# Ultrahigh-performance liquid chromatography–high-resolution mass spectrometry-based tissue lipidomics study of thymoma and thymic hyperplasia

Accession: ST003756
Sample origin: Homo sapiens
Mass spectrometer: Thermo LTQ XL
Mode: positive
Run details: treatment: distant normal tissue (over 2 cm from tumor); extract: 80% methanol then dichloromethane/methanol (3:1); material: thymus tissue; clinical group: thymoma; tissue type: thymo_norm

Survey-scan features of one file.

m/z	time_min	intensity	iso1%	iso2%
224.957	5.13	4.4e3	-	-
384.384	5.13	4.2e3	-	-
274.018	5.13	3.9e3	-	-
229.199	5.13	3.4e3	-	-
412.378	5.14	2.1e4	26	-
356.352	5.14	1.3e4	-	-
767.685	5.14	1.2e4	38	-
198.089	5.14	1.1e4	-	-
360.323	5.14	7.0e3	-	-
384.373	5.14	7.0e3	-	-
105.042	5.14	6.2e3	-	-
385.359	5.14	5.8e3	-	-
721.680	5.14	5.3e3	50	-
286.927	5.14	4.7e3	-	-
339.335	5.14	4.4e3	-	-
139.050	5.14	4.4e3	-	-
384.314	5.14	3.9e3	-	-
340.357	5.14	3.7e3	-	-
431.384	5.14	3.4e3	-	-
409.017	5.14	3.4e3	-	-
213.018	5.14	3.3e3	-	-
117.138	5.14	3.3e3	-	-
301.126	5.14	3.1e3	-	-
487.039	5.14	3.1e3	-	-
356.941	5.14	3.0e3	-	-
384.360	5.16	1.8e4	26	-
324.217	5.16	7.9e3	-	-
199.963	5.16	7.4e3	-	-
193.974	5.16	6.4e3	-	-
799.854	5.16	4.6e3	-	-
445.375	5.16	4.2e3	-	-
138.091	5.16	4.1e3	-	-
454.320	5.16	3.3e3	-	-
431.351	5.18	5.1e4	23	-
384.336	5.18	2.3e4	-	-
438.346	5.18	1.8e4	23	-
433.366	5.18	1.4e4	35	-
434.323	5.18	1.0e4	-	-
338.331	5.18	9.4e3	-	-
401.409	5.18	5.6e3	-	-
283.019	5.18	5.5e3	-	-
732.543	5.18	4.5e3	-	-
966.483	5.18	4.2e3	-	-
415.356	5.18	4.0e3	-	-
213.005	5.18	3.8e3	-	-
789.666	5.18	3.6e3	-	-
651.565	5.18	3.3e3	-	-
356.371	5.18	3.1e3	-	-
788.541	5.18	3.1e3	-	-
161.107	5.18	3.0e3	-	-
677.558	5.18	3.0e3	-	-
221.060	5.19	9.1e3	-	-
384.325	5.19	6.1e3	-	-
460.332	5.19	5.8e3	32	-
429.551	5.19	4.8e3	-	-
449.361	5.19	3.5e3	-	-
618.550	5.19	3.5e3	-	-
408.419	5.19	3.2e3	-	-
178.159	5.19	3.1e3	-	-
476.409	5.21	1.5e4	25	-
176.107	5.21	4.6e3	-	-
471.415	5.21	3.4e3	-	-
384.338	5.23	1.6e4	-	-
199.961	5.23	7.1e3	-	-
268.076	5.23	5.6e3	-	-
488.393	5.23	4.4e3	-	-
429.434	5.23	3.1e3	-	-
384.368	5.24	5.6e3	-	-
447.382	5.24	5.1e3	-	-
430.384	5.24	4.1e3	-	-
584.560	5.26	1.9e4	27	-
766.557	5.26	5.1e3	46	-
428.391	5.26	3.4e3	-	-
116.081	5.28	6.7e3	-	-
287.074	5.28	4.0e3	-	-
547.490	5.28	3.5e3	-	-
572.440	5.28	3.4e3	-	-
429.384	5.29	4.3e3	-	-
136.061	5.29	4.1e3	-	-
338.328	5.31	6.3e3	-	-
876.559	5.33	4.3e4	43	13
166.086	5.33	4.2e3	-	-
780.553	5.35	2.8e4	43	12
231.117	5.35	3.5e3	-	-
851.880	5.36	6.4e3	-	-
803.867	5.36	4.2e3	79	-
259.966	5.38	4.5e3	-	-
856.809	5.38	4.4e3	63	-
102.129	5.40	8.5e3	-	-
339.330	5.40	3.0e3	-	-
849.874	5.41	3.9e4	54	-
384.364	5.41	8.0e3	-	-
808.587	5.41	4.7e3	-	-
902.575	5.43	5.3e4	50	14
466.517	5.43	1.4e4	33	-
546.486	5.43	1.1e4	-	-
199.963	5.43	6.4e3	-	-
721.585	5.43	3.7e3	-	-
384.380	5.43	3.3e3	-	-
137.071	5.43	3.0e3	-	-
370.355	5.45	2.1e4	-	-
428.364	5.45	4.5e3	-	-
338.331	5.46	7.6e3	-	-
386.377	5.46	7.5e3	-	-
696.474	5.48	5.1e3	-	-
751.564	5.48	4.7e3	-	-
966.423	5.48	3.7e3	-	-
724.505	5.50	4.9e3	66	-
429.416	5.51	8.6e3	-	-
852.557	5.53	1.2e4	47	-
339.331	5.53	3.6e3	-	-
117.102	5.53	3.2e3	-	-
768.551	5.55	3.2e3	-	-
764.521	5.57	1.0e4	58	-
714.505	5.57	5.3e3	56	-
116.107	5.58	5.7e3	-	-
738.505	5.62	4.1e3	-	-
429.386	5.62	3.9e3	-	-
878.574	5.63	3.3e4	52	-
338.335	5.63	5.1e3	-	-
652.449	5.65	3.2e3	-	-
624.414	5.67	3.4e3	-	-
171.067	5.69	4.4e3	-	-
239.147	5.69	3.5e3	-	-
323.175	5.69	3.4e3	-	-
333.334	5.69	3.0e3	-	-
199.967	5.70	5.7e3	-	-
719.568	5.70	5.5e3	50	-
174.128	5.72	4.3e3	-	-
539.163	5.74	4.9e3	-	-
494.492	5.74	4.4e3	-	-
384.374	5.74	4.2e3	-	-
385.342	5.74	4.2e3	-	-
452.361	5.75	1.3e4	32	-
198.087	5.75	9.6e3	-	-
429.389	5.75	8.7e3	-	-
430.366	5.75	8.2e3	-	-
273.494	5.75	4.6e3	-	-
486.392	5.75	3.0e3	-	-
385.361	5.75	3.0e3	-	-
586.437	5.77	6.7e3	39	-
631.494	5.77	5.5e3	-	-
489.428	5.77	4.4e3	-	-
472.413	5.77	3.8e3	-	-
491.432	5.77	3.2e3	-	-
760.511	5.79	1.0e4	45	-
165.091	5.79	9.5e3	-	-
485.359	5.79	6.9e3	-	-
501.332	5.79	5.0e3	-	-
468.335	5.79	4.4e3	-	-
380.316	5.79	3.6e3	-	-
463.377	5.80	1.8e4	27	-
505.423	5.80	8.1e3	46	-
537.176	5.80	4.6e3	-	-
338.322	5.80	4.2e3	-	-
118.122	5.80	3.4e3	-	-
384.386	5.80	3.1e3	-	-
740.521	5.82	1.4e4	44	-
430.371	5.82	7.0e3	-	-
445.384	5.82	7.0e3	-	-
445.357	5.82	5.7e3	-	-
508.435	5.82	3.6e3	-	-
151.097	5.82	3.0e3	-	-
744.551	5.84	1.3e4	47	-
199.962	5.84	6.5e3	-	-
231.117	5.84	4.5e3	-	-
808.585	5.85	1.1e4	-	-
385.339	5.85	3.8e3	-	-
660.639	5.85	3.3e3	-	-
236.113	5.85	3.1e3	-	-
492.549	5.87	3.5e4	25	-
799.841	5.87	3.7e3	-	-
286.238	5.87	3.1e3	-	-
1024.677	5.91	6.8e3	-	-
270.207	5.91	4.4e3	-	-
1194.817	5.92	3.3e4	78	34
152.070	5.92	5.7e3	-	-
384.373	5.92	4.8e3	-	-
384.935	5.94	5.3e3	-	-
770.567	5.94	3.8e3	-	-
486.470	5.94	3.5e3	-	-
430.416	5.94	3.1e3	-	-
832.583	5.96	1.5e4	66	15
554.477	5.96	1.4e4	28	-
338.332	5.96	5.8e3	-	-
429.510	5.99	3.8e3	-	-
429.417	6.01	8.9e3	-	-
157.133	6.03	4.6e3	-	-
539.164	6.03	3.6e3	-	-
495.568	6.03	3.4e3	-	-
510.487	6.06	2.3e4	27	-
384.370	6.08	5.2e3	-	-
384.340	6.11	2.3e4	18	-
199.967	6.11	5.6e3	-	-
703.510	6.11	3.8e3	-	-
371.265	6.13	7.4e3	28	-
199.962	6.13	7.1e3	-	-
431.392	6.13	4.3e3	-	-
725.555	6.15	1.0e4	40	-
766.572	6.15	9.2e3	45	-
